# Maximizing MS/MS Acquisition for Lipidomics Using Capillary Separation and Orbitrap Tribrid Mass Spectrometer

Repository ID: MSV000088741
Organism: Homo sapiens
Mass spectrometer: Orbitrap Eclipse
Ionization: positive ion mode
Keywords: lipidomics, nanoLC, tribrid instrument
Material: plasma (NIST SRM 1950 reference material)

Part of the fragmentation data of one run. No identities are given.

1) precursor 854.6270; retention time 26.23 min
mz|Height
86.096|8
96.885|1
119.948|1
125.000|3
146.981|5
184.073|100
185.076|19
186.078|8
389.938|1
673.518|9

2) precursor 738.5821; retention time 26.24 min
mz|Height
86.096|4
125.000|2
184.073|100
185.077|11
186.078|12
187.081|3

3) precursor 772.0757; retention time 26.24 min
mz|Height
86.096|6
124.999|2
146.982|5
184.073|100
185.077|4
225.043|2
239.096|3
268.299|2
312.291|10
562.145|2

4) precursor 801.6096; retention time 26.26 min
mz|Height
86.096|6
104.107|1
125.000|3
184.073|100
185.076|35
186.078|20
187.081|2
384.260|1

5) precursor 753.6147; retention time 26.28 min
mz|Height
86.096|4
87.100|1
125.000|2
184.073|100
185.076|25
186.078|11
570.550|3

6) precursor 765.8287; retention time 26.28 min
mz|Height
86.096|8
87.100|3
102.128|4
125.000|3
146.981|3
184.073|100
185.076|54
186.078|68
187.081|26
188.083|6

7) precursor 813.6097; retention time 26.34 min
mz|Height
86.096|7
87.100|2
104.107|1
125.000|4
184.073|100
185.076|33
186.078|22
187.081|2

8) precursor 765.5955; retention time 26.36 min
mz|Height
86.096|6
87.100|3
125.000|4
127.004|2
184.073|100
185.077|53
186.078|73
187.081|23
188.083|9
765.602|2

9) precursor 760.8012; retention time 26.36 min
mz|Height
71.073|6
86.097|93
98.984|3
104.107|4
125.000|26
166.063|1
184.073|100

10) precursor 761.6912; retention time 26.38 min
mz|Height
86.097|11
87.100|2
104.107|2
125.000|5
184.074|100
185.077|14

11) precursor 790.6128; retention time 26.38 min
mz|Height
86.096|10
126.003|3
146.982|4
184.073|100
185.076|32
186.077|27
187.081|6
422.413|3
481.250|3
504.348|4

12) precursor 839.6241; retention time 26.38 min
mz|Height
86.096|7
87.099|2
98.951|1
125.000|5
184.073|100
185.077|34
186.078|21
187.081|2
523.620|1
